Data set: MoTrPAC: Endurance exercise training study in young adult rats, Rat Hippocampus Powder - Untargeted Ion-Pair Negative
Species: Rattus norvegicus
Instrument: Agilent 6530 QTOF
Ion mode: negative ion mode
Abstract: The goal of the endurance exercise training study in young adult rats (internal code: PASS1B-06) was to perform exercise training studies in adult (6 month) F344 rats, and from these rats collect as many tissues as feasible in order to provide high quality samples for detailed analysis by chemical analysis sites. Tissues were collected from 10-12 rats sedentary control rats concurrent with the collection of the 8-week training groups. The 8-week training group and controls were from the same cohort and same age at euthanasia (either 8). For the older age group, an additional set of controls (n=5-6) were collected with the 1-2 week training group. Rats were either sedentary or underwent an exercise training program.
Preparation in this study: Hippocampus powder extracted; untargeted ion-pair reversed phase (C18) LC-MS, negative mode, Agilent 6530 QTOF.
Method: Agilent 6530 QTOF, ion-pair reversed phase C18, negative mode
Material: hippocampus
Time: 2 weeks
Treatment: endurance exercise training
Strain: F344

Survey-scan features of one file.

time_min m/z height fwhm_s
6.76 1119.001 2.3e3 6
6.76 1044.965 2.2e3 8
6.76 1136.930 1.8e3 7
6.76 300.049 1.5e3 22
6.76 1142.941 1.5e3 8
6.76 664.995 1.3e3 5
6.76 1114.947 1.1e3 7
6.77 440.991 2.6e3 6
6.77 1134.968 1.9e3 7
6.77 672.941 1.9e3 8
6.77 841.010 1.8e3 8
6.77 268.982 1.6e3 9
6.77 492.981 1.4e3 7
6.77 1128.960 1.3e3 5
6.77 942.944 1.1e3 7
6.79 484.959 3.1e3 9
6.79 946.990 1.9e3 7
6.79 678.957 1.8e3 6
6.79 872.951 1.7e3 8
6.79 1060.934 1.6e3 8
6.79 485.012 1.6e3 7
6.79 574.970 1.6e3 11
6.79 398.940 1.4e3 7
6.79 408.967 1.4e3 6
6.79 970.930 1.2e3 9
6.79 506.942 1.1e3 8
6.79 770.917 1.1e3 7
6.81 389.096 4.0e3 4
6.81 59.015 1.9e3 21
6.81 829.992 1.2e3 8
6.81 597.028 1.1e3 5
6.82 792.043 4.8e3 4
6.82 1023.129 4.7e3 4
6.82 688.052 4.2e3 4
6.82 1038.092 3.8e3 4
6.82 770.060 3.6e3 4
6.82 1121.109 3.1e3 4
6.82 760.102 3.0e3 4
6.82 620.029 2.8e3 4
6.82 1061.081 2.3e3 4
6.82 534.009 2.3e3 4
6.82 486.047 1.5e3 15
6.82 1032.072 1.3e3 5
6.84 755.101 4.4e3 12
6.84 995.134 4.3e3 6
6.84 1173.162 4.2e3 4
6.84 1099.126 3.5e3 4
6.84 841.093 3.0e3 8
6.84 895.171 3.0e3 9
6.84 588.089 2.9e3 8
6.84 679.105 2.2e3 6
6.84 921.099 2.1e3 7
6.84 851.119 2.0e3 5
6.84 448.069 1.6e3 6
6.84 580.121 1.6e3 8
6.84 1168.155 1.6e3 10
6.84 1133.208 1.6e3 9
6.84 405.053 1.4e3 13
6.84 434.055 1.4e3 4
6.84 983.020 1.2e3 6
6.84 1122.223 1.2e3 6
6.84 1118.107 1.0e3 11
6.86 1114.236 4.5e3 6
6.86 986.189 4.0e3 9
6.86 1130.202 3.8e3 7
6.86 407.006 2.2e3 7
6.86 691.062 2.1e3 10
6.86 1181.771 2.0e3 6
6.86 254.078 2.0e3 9
6.86 1192.144 1.7e3 9
6.86 1103.745 1.6e3 6
6.86 1172.157 1.6e3 10
6.86 1056.170 1.5e3 9
6.86 988.191 1.4e3 8
6.86 1178.763 1.4e3 6
6.86 1148.183 1.3e3 6
6.87 1159.790 3.8e3 5
6.87 1040.202 3.4e3 8
6.87 1170.783 2.8e3 6
6.87 288.066 2.6e3 8
6.87 325.991 2.5e3 11
6.87 1122.768 2.4e3 7
6.87 1093.258 2.4e3 5
6.87 1073.786 2.3e3 6
6.87 1134.260 2.2e3 6
6.87 741.040 2.0e3 7
6.87 1096.123 1.8e3 10
6.87 1145.254 1.8e3 5
6.87 667.080 1.8e3 8
6.87 1189.756 1.7e3 7
6.87 1075.289 1.6e3 6
6.89 982.016 2.5e3 13
6.91 166.019 4.8e3 6
6.91 1037.198 2.9e3 10
6.91 1084.775 2.5e3 6
6.91 128.036 2.2e3 8
6.91 129.021 2.1e3 10
6.91 920.244 1.6e3 5
6.91 738.042 1.4e3 6
6.91 1018.224 1.4e3 7
6.91 785.172 1.2e3 7
6.91 1197.163 1.1e3 10
6.92 476.076 3.7e3 13
6.92 612.066 3.7e3 8
6.92 941.131 3.5e3 10
6.92 143.046 2.9e3 9
6.92 1141.268 2.7e3 3
6.92 634.047 2.5e3 9
6.92 957.097 2.1e3 6
6.92 987.193 1.9e3 9
6.92 1054.219 1.8e3 5
6.92 1141.768 1.8e3 6
6.92 1069.090 1.1e3 6
6.94 1070.181 2.7e3 5
6.94 936.198 2.4e3 8
6.94 1188.194 1.9e3 7
6.94 1132.124 1.6e3 7
6.94 324.088 1.5e3 11
6.94 667.133 1.3e3 9
6.94 935.114 1.3e3 6
6.94 1094.167 1.3e3 6
6.94 805.140 1.2e3 8
6.94 498.056 1.1e3 13
6.94 740.039 1.1e3 8
6.95 552.044 4.7e3 8
6.95 749.089 3.4e3 11
6.95 538.026 3.2e3 9
6.95 1092.166 3.1e3 9
6.95 746.041 2.3e3 8
6.95 629.116 2.2e3 8
6.95 1114.152 1.8e3 7
6.95 361.997 1.6e3 9
6.95 621.148 1.5e3 8
6.95 853.079 1.5e3 12
6.95 979.086 1.4e3 6
6.95 628.030 1.3e3 8
6.95 585.982 1.2e3 8
6.97 1098.182 4.3e3 9
6.97 903.093 4.2e3 7
6.97 456.019 4.2e3 8
6.97 785.087 3.2e3 7
6.97 680.002 2.7e3 7
6.97 1196.159 2.7e3 7
6.97 753.183 2.3e3 6
6.97 875.093 2.3e3 7
6.97 963.112 2.1e3 9
6.97 919.059 1.9e3 8
6.97 813.976 1.8e3 7
6.97 1059.182 1.8e3 10
6.97 1075.114 1.8e3 8
6.97 995.056 1.8e3 6
6.97 473.989 1.8e3 7
6.97 807.064 1.7e3 6
6.97 803.057 1.6e3 7
6.97 719.959 1.5e3 6
6.97 1009.067 1.5e3 7
6.97 915.049 1.4e3 5
6.97 947.949 1.4e3 7
6.97 1136.124 1.1e3 6
6.97 805.053 1.1e3 9
6.97 1193.150 1.1e3 5
6.97 304.983 1.1e3 12
6.99 446.098 3.9e3 7
6.99 1031.991 3.8e3 10
6.99 1015.087 3.3e3 7
6.99 730.113 2.9e3 13
6.99 819.996 2.8e3 7
6.99 1001.071 2.7e3 9
6.99 708.002 2.5e3 8
6.99 701.985 2.2e3 8
6.99 490.931 2.2e3 7
6.99 448.114 2.1e3 9
6.99 791.100 2.0e3 9
6.99 1143.041 1.9e3 6
6.99 1149.067 1.8e3 6
6.99 861.076 1.8e3 15
6.99 484.913 1.7e3 5
6.99 410.062 1.7e3 16
6.99 865.164 1.7e3 7
6.99 889.076 1.6e3 7
6.99 937.029 1.4e3 6
6.99 804.048 1.3e3 5
6.99 693.059 1.2e3 5
6.99 427.037 1.1e3 5
6.99 695.091 1.1e3 4
6.99 880.020 1.1e3 6
7.00 558.078 4.2e3 8
7.00 589.993 3.1e3 8
7.00 672.004 2.7e3 11
7.00 805.981 2.5e3 7
7.00 1031.052 2.3e3 7
7.00 178.884 2.1e3 9
7.00 1037.071 2.1e3 6
7.00 270.932 2.0e3 7
7.00 560.010 1.9e3 10
7.00 933.936 1.8e3 5
7.00 1113.065 1.7e3 8
7.00 1017.040 1.4e3 8
7.00 732.024 1.3e3 7
7.00 693.986 1.2e3 8
7.00 799.961 1.2e3 9
7.00 887.144 1.2e3 5
7.00 953.967 1.2e3 7
7.00 1129.029 1.2e3 5
7.00 723.969 1.1e3 8
7.00 1165.031 1.1e3 4
7.00 516.048 1.0e3 6
7.02 210.912 2.5e3 15
7.02 378.936 2.5e3 8
7.02 244.961 2.5e3 10
7.02 841.978 1.4e3 6
7.02 1067.912 1.3e3 5
7.02 692.054 1.3e3 5
7.02 911.957 1.1e3 6
7.02 640.869 1.0e3 5
7.04 110.986 3.2e3 17
7.04 596.010 2.4e3 7
7.04 512.911 1.7e3 8
7.04 969.933 1.3e3 6
7.04 939.954 1.2e3 7
7.04 618.886 1.2e3 5
7.05 356.954 1.9e3 9
7.05 550.111 1.6e3 5
7.05 498.892 1.3e3 7
7.05 350.110 1.2e3 4
7.05 447.099 1.0e3 5
7.07 364.917 1.0e3 10
7.10 496.961 1.8e3 7
7.10 672.259 1.7e3 6
7.10 372.959 1.5e3 9
7.14 229.012 3.8e3 18
7.14 347.103 2.6e3 6
7.14 916.037 1.9e3 6
7.14 991.166 1.3e3 8
7.14 686.158 1.1e3 19
7.14 1108.117 1.1e3 15
7.15 1010.213 3.4e3 5
7.15 914.101 2.7e3 5
7.15 328.938 2.6e3 6
7.15 818.059 2.3e3 9
7.15 856.099 2.1e3 10
7.15 894.051 2.1e3 9
7.15 930.055 2.0e3 4
7.15 341.005 1.2e3 11
7.15 976.047 1.0e3 11
7.17 906.136 4.0e3 8
7.17 982.152 2.3e3 9
7.17 908.076 1.3e3 6
7.17 798.027 1.3e3 14
7.17 943.626 1.1e3 7
7.17 319.044 1.0e3 11
7.17 985.139 1.0e3 6
7.19 468.130 3.1e3 9
7.19 802.025 1.9e3 13
7.19 809.154 1.7e3 8
7.19 832.100 1.7e3 6
7.19 652.049 1.5e3 9
7.19 962.596 1.4e3 7
7.19 864.123 1.1e3 7
7.19 196.894 1.1e3 10
7.20 963.158 3.7e3 7
7.20 1012.630 2.9e3 8
7.20 645.042 1.9e3 11
7.20 673.093 1.4e3 7
7.20 842.075 1.4e3 9
7.20 696.014 1.2e3 6
7.20 1061.621 1.1e3 6
7.20 1023.618 1.1e3 10
7.22 601.079 3.5e3 9
7.22 1015.638 3.5e3 9
7.22 612.070 3.0e3 8
7.22 954.615 2.5e3 8
7.22 700.076 2.2e3 10
7.22 722.058 1.9e3 10
7.22 766.087 1.5e3 10
7.22 270.932 1.1e3 9
7.22 408.013 1.1e3 8
7.24 563.039 2.2e3 10
7.24 1064.627 2.2e3 9
7.24 804.044 1.6e3 14
7.24 1086.135 1.2e3 12
7.24 655.995 1.1e3 12
7.24 1006.655 1.1e3 5
7.25 638.026 3.8e3 10
7.25 726.043 2.5e3 12
7.25 820.091 1.8e3 11
7.25 952.140 1.7e3 6
7.25 880.032 1.6e3 11
7.25 119.948 1.6e3 7
7.25 826.109 1.3e3 12
7.25 902.094 1.2e3 5
7.25 1026.632 1.2e3 8
7.27 508.108 2.0e3 6
7.27 603.051 1.5e3 8
7.27 657.991 1.2e3 13
7.27 559.026 1.1e3 6
7.27 674.337 1.0e3 6
7.29 61.989 3.9e3 14
7.29 1127.096 2.2e3 7
7.29 1029.115 2.2e3 8
7.29 358.947 1.6e3 17
7.30 426.030 2.3e3 12
7.30 1105.108 2.3e3 7
7.30 566.105 1.5e3 7
7.30 960.080 1.3e3 6
7.30 1092.106 1.0e3 5
7.32 604.055 4.0e3 7
7.32 1023.102 2.2e3 7
7.32 404.048 2.1e3 10
7.32 966.097 1.7e3 7
7.32 1064.068 1.4e3 8
7.32 629.129 1.1e3 12
7.32 407.023 1.1e3 11
7.32 1042.086 1.0e3 8
7.34 519.053 4.0e3 8
7.34 445.010 1.5e3 9
7.34 420.019 1.4e3 8
7.34 344.026 1.3e3 12
7.34 927.107 1.2e3 7
7.34 1030.114 1.1e3 6
7.34 949.088 1.1e3 7
7.35 667.077 2.0e3 8
7.35 502.015 1.3e3 11
7.35 498.981 1.0e3 8
7.37 59.015 2.1e3 33
7.37 527.014 1.6e3 6
7.37 590.034 1.0e3 11
7.37 480.033 1.0e3 11
7.39 173.009 1.5e3 7
7.39 480.985 1.5e3 11
7.39 429.007 1.0e3 9
7.40 422.998 2.7e3 13
7.40 508.030 1.5e3 15
7.40 602.998 1.3e3 8
7.40 299.006 1.2e3 16
7.40 624.979 1.1e3 9
7.42 463.012 1.9e3 32
7.42 498.985 1.5e3 20
7.42 217.003 1.4e3 19
7.42 200.955 1.3e3 13
7.42 598.956 1.0e3 13
7.44 381.011 1.7e3 19
7.45 490.986 1.5e3 7
7.47 100.934 1.2e3 16
7.47 630.987 1.2e3 21
7.47 548.990 1.0e3 14
7.49 606.999 2.3e3 6
7.49 187.981 1.9e3 9
7.49 574.045 1.5e3 6
7.49 572.989 1.4e3 19
7.49 502.991 1.2e3 10
7.50 481.007 3.5e3 8
7.50 1024.007 1.8e3 7
7.50 600.973 1.3e3 8
7.50 540.991 1.1e3 6
7.50 733.003 1.1e3 8
7.52 229.012 2.9e3 13
7.52 459.031 2.1e3 9
7.52 511.021 2.0e3 21
7.52 103.004 1.9e3 7
7.52 281.081 1.7e3 8
7.52 550.112 1.2e3 7
7.54 601.107 1.5e3 8
7.54 602.107 1.2e3 6
7.55 350.109 2.6e3 6
7.55 342.074 1.2e3 5
7.55 572.092 1.0e3 5
7.57 497.004 1.8e3 16
7.57 580.125 1.7e3 4
7.57 432.114 1.1e3 7
7.57 524.984 1.1e3 10
7.59 214.182 1.9e3 20
7.60 473.030 1.4e3 7
7.60 592.981 1.0e3 11
7.64 587.004 2.0e3 17
7.64 490.990 1.8e3 11
7.64 580.986 1.4e3 31
7.64 374.993 1.3e3 14
7.64 456.995 1.1e3 14
7.65 505.000 2.5e3 18
7.65 1062.019 2.2e3 9
7.65 221.030 2.1e3 9
7.65 957.972 1.6e3 8
7.65 805.983 1.4e3 7
7.65 965.998 1.3e3 10
7.65 299.007 1.2e3 16
7.65 131.945 1.1e3 16
7.65 141.018 1.1e3 14
7.67 116.929 3.7e3 36
7.67 630.098 1.9e3 8
7.67 119.947 1.5e3 12
7.67 556.972 1.5e3 6
7.67 372.171 1.3e3 17
7.67 622.983 1.3e3 14
7.67 652.078 1.3e3 6
7.67 622.118 1.3e3 5
7.69 608.116 3.2e3 7
7.69 726.100 1.9e3 5
7.69 779.185 1.7e3 4
7.69 132.924 1.6e3 17
